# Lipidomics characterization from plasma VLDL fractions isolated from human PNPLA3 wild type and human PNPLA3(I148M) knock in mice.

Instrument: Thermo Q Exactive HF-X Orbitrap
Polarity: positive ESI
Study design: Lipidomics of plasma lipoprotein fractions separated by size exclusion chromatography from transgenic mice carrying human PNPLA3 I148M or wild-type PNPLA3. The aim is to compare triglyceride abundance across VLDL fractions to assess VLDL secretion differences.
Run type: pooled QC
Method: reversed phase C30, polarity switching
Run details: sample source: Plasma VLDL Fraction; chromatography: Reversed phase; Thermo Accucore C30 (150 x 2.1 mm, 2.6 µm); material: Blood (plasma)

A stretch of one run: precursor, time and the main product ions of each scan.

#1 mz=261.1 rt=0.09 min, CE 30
strong (>30%): 207.7 221.8 221.8 227.3
medium (5-30%): 50.8 62.3 71.4 72.7 79.7 84.3 97.0 102.1 112.2 177.7 194.7

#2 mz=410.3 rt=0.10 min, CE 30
strong (>30%): 61.4 62.6 75.2 105.6 126.5 138.7 142.7 145.0 167.5 169.1 169.8 173.3 195.0 210.3 301.5 301.5 372.0 385.1

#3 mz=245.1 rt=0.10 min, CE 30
strong (>30%): 65.5 65.5 77.4 77.4 78.1 92.8 97.4 98.6 102.4 201.9 225.1

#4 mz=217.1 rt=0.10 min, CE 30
strong (>30%): 58.4 64.0 65.5 65.6 68.1 69.5 71.1 74.1 77.4 79.0 97.3 104.7 108.2 110.5 118.4 143.2 183.3 208.8

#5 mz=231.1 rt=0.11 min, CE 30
strong (>30%): 64.8 65.5 66.8 68.3 71.0 71.1 71.2 74.1 74.2 81.4 87.8 92.9 122.7 127.6 158.8 170.5 202.7 225.6

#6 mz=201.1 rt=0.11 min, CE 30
strong (>30%): 50.7 51.3 51.4 52.1 55.1 65.4 65.7 71.0 74.1 80.8 85.6 106.3 107.5 108.0 123.5 142.4 148.6 177.7

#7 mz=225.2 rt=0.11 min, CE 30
strong (>30%): 222.4
medium (5-30%): 63.1 68.2 68.2 68.2 84.1 115.3 135.7 156.1 170.5 217.1

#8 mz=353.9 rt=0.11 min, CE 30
strong (>30%): 124.2 160.6 221.0 221.0 274.9 301.5 301.5
medium (5-30%): 53.7 70.9 73.1 73.8 77.4 79.5 86.9 130.6 276.8 301.3 340.5

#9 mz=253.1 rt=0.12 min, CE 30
strong (>30%): 58.8 62.8 65.8 78.1 78.6 103.5 121.9 130.6 147.1 166.0 176.8 224.1 224.1 225.0 233.7 244.9

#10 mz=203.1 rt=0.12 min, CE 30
strong (>30%): 56.5 58.4 58.8 63.1 63.1 64.4 65.5 65.6 71.1 71.2 77.5 82.8 89.8 121.7 125.2 134.3

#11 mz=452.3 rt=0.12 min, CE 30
strong (>30%): 221.5 221.5
medium (5-30%): 51.1 54.7 57.3 65.1 68.5 79.8 85.6 89.6 91.1 110.6 155.7 172.4 205.3 225.0 239.9 301.5

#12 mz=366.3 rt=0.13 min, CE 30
strong (>30%): 56.9 63.0 65.5 66.6 77.4 83.2 88.6 93.8 100.4 118.0 132.4 136.6 140.9 159.6 216.9 223.8 227.5 241.2

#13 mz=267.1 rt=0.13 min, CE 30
strong (>30%): 61.8 62.8 63.0 68.1 68.3 71.0 73.4 90.9 100.9 104.7 105.0 108.5 122.5 152.7 162.0 169.7 223.4 223.4

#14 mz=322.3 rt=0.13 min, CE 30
strong (>30%): 68.2 222.8 301.5
medium (5-30%): 57.0 63.0 65.5 68.4 71.5 77.4 80.5 84.8 88.6 92.9 93.0 95.9 124.7 136.3 232.3

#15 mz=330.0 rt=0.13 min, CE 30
strong (>30%): 50.5 51.5 82.7 85.4 111.3 114.7 146.9 168.5 198.5 222.7 222.8 222.8 224.5 235.6 261.1 299.0 301.5 321.9

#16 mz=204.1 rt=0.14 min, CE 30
strong (>30%): 53.1 57.4 62.4 63.0 76.7 77.5 77.5 77.6 84.6 87.5 96.7 100.2 102.5 104.1 109.2 113.7 143.3 154.7

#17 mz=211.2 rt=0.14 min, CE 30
strong (>30%): 59.8 62.9 63.0 63.0 63.0 65.5 66.9 68.0 68.3 77.0 86.4 88.5 90.1 92.9 113.4 157.3 166.1 194.3

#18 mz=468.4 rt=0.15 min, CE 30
strong (>30%): 65.5 68.2 68.2 74.1 77.4 88.6 177.9 222.3 222.3 242.2 329.5 354.6 422.0
medium (5-30%): 60.6 68.1 90.7 146.2 159.9

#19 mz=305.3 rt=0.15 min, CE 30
strong (>30%): 59.9 65.5 65.6 66.9 68.2 68.2 71.0 71.1 74.2 80.3 85.4 102.7 193.7 225.2 245.2 274.5 284.3 302.3

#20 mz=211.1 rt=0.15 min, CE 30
strong (>30%): 54.9 57.9 65.6 68.2 68.2 76.9 79.6 80.8 80.9 88.5 102.1 107.7 205.3

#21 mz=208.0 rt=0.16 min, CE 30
strong (>30%): 59.0 65.7 68.3 68.3 68.8 74.3 90.8 93.1 102.4 199.2

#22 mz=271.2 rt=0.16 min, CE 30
strong (>30%): 60.8 65.5 66.8 67.4 70.8 77.3 77.4 114.1 134.4 137.0 173.9 196.7 207.8 210.9 225.3 225.3 246.7 253.3

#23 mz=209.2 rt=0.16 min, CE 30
strong (>30%): 50.3 53.5 54.8 60.3 65.4 65.4 66.4 68.0 74.0 77.4 78.7 84.5

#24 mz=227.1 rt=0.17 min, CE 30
strong (>30%): 51.0 56.3 57.2 58.4 62.7 65.3 74.8 83.5 85.2 103.2 112.5 144.3 171.0 182.4 197.7 224.8 224.8 225.0

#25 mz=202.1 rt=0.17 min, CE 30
strong (>30%): 58.4 65.9 68.2 84.6 84.9 133.8 136.6 145.8

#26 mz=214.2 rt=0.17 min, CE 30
strong (>30%): 50.8 53.2 55.8 56.0 62.5 63.1 64.8 68.9 73.8 91.1 102.5 124.6 130.9 133.8 138.7 142.1 161.4

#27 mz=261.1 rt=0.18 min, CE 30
strong (>30%): 221.8
medium (5-30%): 52.7 58.4 59.8 60.3 69.6 74.1 98.9 124.2 128.3 131.2 132.0 173.8 195.8 220.7

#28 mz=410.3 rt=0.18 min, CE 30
strong (>30%): 56.1 58.2 62.2 62.9 63.0 71.1 71.2 73.1 86.8 88.5 132.2 173.8 200.7 222.7 222.7 301.5 364.5 386.3

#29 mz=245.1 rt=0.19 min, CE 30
strong (>30%): 54.0 60.6 65.4 65.5 65.5 74.2 74.3 86.7 194.2 194.9 215.1 225.1

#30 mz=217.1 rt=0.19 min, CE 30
strong (>30%): 50.3 56.0 58.7 60.2 63.2 64.9 65.3 65.5 67.0 68.2 106.2 108.0 133.4 140.3 164.6 170.8 204.5

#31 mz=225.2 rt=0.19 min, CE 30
strong (>30%): 50.2 62.5 62.9 65.5 67.1 68.0 68.2 68.2 75.7 77.4 77.8 81.5 84.6 140.4 147.8 152.3 198.9 209.0

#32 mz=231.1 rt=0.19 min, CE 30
strong (>30%): 59.9 62.9 63.1 68.2 80.8 84.5 89.7 94.6 100.8 108.9 109.7 110.6 113.3 121.7 137.3 160.8 174.6 225.6

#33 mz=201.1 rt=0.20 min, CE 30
strong (>30%): 59.1 59.7 61.0 66.2 66.2 71.6 71.7 71.9 72.2 73.8 74.0 74.2 78.7 84.1 95.6 106.3 108.5 125.0

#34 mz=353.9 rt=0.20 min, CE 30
strong (>30%): 221.0
medium (5-30%): 61.8 69.5 72.3 74.2 84.7 86.2 88.6 88.6 94.1 170.2 184.4 223.9 271.8 301.5 301.5 303.4 324.8

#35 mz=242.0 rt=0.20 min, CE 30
strong (>30%): 52.2 55.5 65.7 75.6 109.0 115.1 115.3 123.8 130.4 149.9 150.5 169.0 198.8 224.4 225.0 225.0 231.4 237.6

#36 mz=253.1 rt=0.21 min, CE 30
strong (>30%): 221.6
medium (5-30%): 51.0 53.7 55.8 56.1 60.6 62.9 74.3 117.7 126.1 134.2 140.1 211.8 216.1 244.6

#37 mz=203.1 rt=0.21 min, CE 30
strong (>30%): 53.7 56.2 60.1 62.2 68.9 69.1 73.6 90.7 102.1 118.1 182.1

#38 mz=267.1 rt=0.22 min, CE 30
strong (>30%): 220.6
medium (5-30%): 57.8 65.7 65.7 65.7 76.9 77.7 91.1 101.8 116.1 119.2 128.1 131.0 146.6 173.5 187.7 242.2 262.8

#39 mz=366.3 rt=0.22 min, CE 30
strong (>30%): 56.7 65.8 66.3 74.9 84.4 87.2 87.3 93.7 109.9 163.2 213.2 222.3 222.3 225.0 241.8 301.5 301.5 319.6

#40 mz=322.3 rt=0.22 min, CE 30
strong (>30%): 221.5 221.5 301.5
medium (5-30%): 55.2 68.3 68.4 71.2 84.0 84.7 84.8 126.4 173.5 186.5 241.5 251.2 254.6 281.1 315.2

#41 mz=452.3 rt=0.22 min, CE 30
strong (>30%): 222.8
medium (5-30%): 62.2 62.9 64.1 65.5 68.1 80.6 88.6 91.6 97.2 102.5 110.1 116.2 125.5 336.0

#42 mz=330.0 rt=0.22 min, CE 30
strong (>30%): 59.7 65.4 65.4 66.1 77.4 80.8 81.7 84.2 95.4 99.1 118.2 119.7 145.4 162.7 188.1 223.4 230.5 273.7

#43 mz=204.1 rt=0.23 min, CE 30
strong (>30%): 51.1 61.2 68.5 73.0 74.3 84.3 87.0 87.2 91.8 105.4 146.8 155.1 175.8

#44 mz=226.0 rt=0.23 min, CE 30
strong (>30%): 50.4 60.6 64.4 67.1 68.1 98.5 138.6 164.9 224.5
medium (5-30%): 65.5 84.6 102.1 145.1 154.6

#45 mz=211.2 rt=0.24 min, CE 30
strong (>30%): 65.6 67.7 68.4 69.6 71.2 81.0 117.8 156.8 158.6 164.1

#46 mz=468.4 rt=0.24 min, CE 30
strong (>30%): 58.9 65.4 65.5 65.5 68.1 68.2 77.3 77.4 84.9 102.4 103.3 110.1 157.7 163.5 168.4 222.0 225.2 287.8

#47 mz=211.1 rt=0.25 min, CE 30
strong (>30%): 50.7 66.1 66.9 68.7 68.8 100.6 101.3 103.3 140.7 156.4

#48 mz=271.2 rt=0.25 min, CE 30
strong (>30%): 56.7 65.4 66.7 68.2 78.4 79.2 95.7 97.6 118.7 119.3 123.8 129.8 131.0 132.9 184.7 206.9 225.3 259.6

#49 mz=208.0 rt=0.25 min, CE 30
strong (>30%): 59.2 65.5 66.2 67.7 68.2 68.2 73.3 73.8 83.2 102.8

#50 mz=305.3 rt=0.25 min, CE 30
strong (>30%): 52.4 55.4 55.8 66.1 67.4 68.8 68.8 73.1 75.7 77.6 88.6 97.6 97.8 223.1 223.1 301.7

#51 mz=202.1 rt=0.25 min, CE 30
strong (>30%): 56.4 63.1 65.1 65.5 65.5 68.1 68.1 68.3 74.2 84.7 104.8 109.7 109.7 125.5 145.4 150.9

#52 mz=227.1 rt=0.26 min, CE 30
strong (>30%): 50.7 81.6 103.3 156.8 162.9 165.2 207.4 224.8

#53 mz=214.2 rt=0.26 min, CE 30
strong (>30%): 52.5 58.2 62.5 62.5 67.6 67.7 70.4 70.5 72.8 88.7 96.5 107.7 119.3 128.7 136.5 165.6 181.1

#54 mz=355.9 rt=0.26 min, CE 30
strong (>30%): 60.2 61.4 62.4 63.4 67.2 73.5 73.9 76.7 76.7 76.8 82.7 106.9 115.6 116.9 210.5 225.3 278.2 289.2

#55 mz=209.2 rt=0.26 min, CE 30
strong (>30%): 54.2 60.3 64.1 64.9 65.0 67.6 67.7 73.5 76.8 80.1 92.1 112.7 113.7 138.5 186.4

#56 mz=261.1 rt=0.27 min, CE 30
strong (>30%): 221.7
medium (5-30%): 65.5 74.2 78.2 80.7 80.8 81.0 84.6 87.9 103.5 108.3 118.6 142.0 160.1 168.4 227.3

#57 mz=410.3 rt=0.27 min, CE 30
strong (>30%): 221.2
medium (5-30%): 64.2 68.2 68.3 82.5 106.3 108.4 112.4 146.2 163.0 165.8 209.1 301.5

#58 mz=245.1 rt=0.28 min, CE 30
strong (>30%): 51.7 59.6 63.0 63.0 68.2 68.2 71.1 71.1 71.2 77.4 84.6 84.7 84.9 104.9 141.9 150.5 172.9 225.1

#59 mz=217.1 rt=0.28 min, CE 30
strong (>30%): 60.9 69.4 77.7 118.2 136.5 177.9

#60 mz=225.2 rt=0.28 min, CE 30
strong (>30%): 54.8 65.5 68.2 68.3 70.4 75.3 77.5 77.5 78.1 100.9 102.5 105.7 128.5 146.0 171.7 183.0 190.4 220.5

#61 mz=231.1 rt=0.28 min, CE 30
strong (>30%): 54.8 68.1 70.9 102.1 109.1 138.9 139.0 161.6 173.9 187.6 215.5 225.6

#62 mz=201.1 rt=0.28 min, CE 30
strong (>30%): 56.4 56.5 57.6 57.7 59.6 65.6 68.0 68.2 68.2 88.5 105.1 105.8 107.7 116.7 123.3 127.3 142.1 147.6

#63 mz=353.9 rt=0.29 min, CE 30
strong (>30%): 59.7 68.2 79.3 84.5 84.8 86.2 96.5 99.5 119.7 135.5 142.2 153.2 156.4 163.2 218.7 220.1 222.7 301.5

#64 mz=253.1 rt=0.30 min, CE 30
strong (>30%): 54.1 58.3 60.5 62.8 74.0 74.1 77.5 78.7 108.1 119.4 149.5 149.5 151.7 168.2 216.1 225.5

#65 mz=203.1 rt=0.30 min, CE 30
strong (>30%): 55.0 55.8 58.8 66.0 79.6 81.6 83.5 94.3 103.3 117.8 119.6 120.1 121.1 161.0 161.4 174.6

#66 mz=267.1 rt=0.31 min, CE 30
strong (>30%): 222.3
medium (5-30%): 50.1 50.9 52.2 52.7 53.1 81.9 99.0 102.5 107.1 120.3 132.6 139.4 140.4 148.6

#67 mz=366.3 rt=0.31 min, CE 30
strong (>30%): 220.7 301.5
medium (5-30%): 65.6 66.9 68.3 68.3 68.3 71.1 71.1 71.4 77.5 83.9 103.6 114.1 156.1 220.7 304.4 307.1

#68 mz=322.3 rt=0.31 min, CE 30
strong (>30%): 222.8 301.5
medium (5-30%): 58.9 63.3 65.6 71.1 72.4 76.2 81.6 95.4 119.7 139.8 216.0 227.0 274.1 290.4 296.9 318.9

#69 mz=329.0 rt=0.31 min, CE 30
strong (>30%): 221.5
medium (5-30%): 52.3 64.5 65.6 68.3 70.6 71.1 71.1 71.1 71.2 71.5 74.8 102.1 151.2 195.6 214.2 301.5 316.6

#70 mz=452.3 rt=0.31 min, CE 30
strong (>30%): 60.5 60.9 62.8 62.9 63.0 65.4 77.0 84.4 98.7 109.5 139.6 148.8 225.5 247.4 279.5 312.9 382.5 393.6

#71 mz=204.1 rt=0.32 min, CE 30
strong (>30%): 55.3 55.3 71.7 74.8 78.0 78.1 89.5 92.9 114.9 117.4 128.2 130.5 168.4 194.2

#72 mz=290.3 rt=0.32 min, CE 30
strong (>30%): 59.7 63.0 63.0 65.5 68.2 71.1 74.2 77.4 81.0 96.4 133.7 143.8 155.3 180.1 187.3 213.3 225.2 245.1

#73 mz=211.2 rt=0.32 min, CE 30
strong (>30%): 62.9 63.0 63.0 65.4 65.5 68.2 68.2 71.1 92.9 93.4 97.5 110.7 124.9 158.4 159.9 161.1 178.8 191.2

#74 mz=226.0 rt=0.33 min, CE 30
strong (>30%): 63.4 222.5
medium (5-30%): 59.0 63.0 64.3 68.2 68.3 71.3 73.8 77.5 97.8 119.5 120.5 122.3 132.3 149.3 178.9 191.1
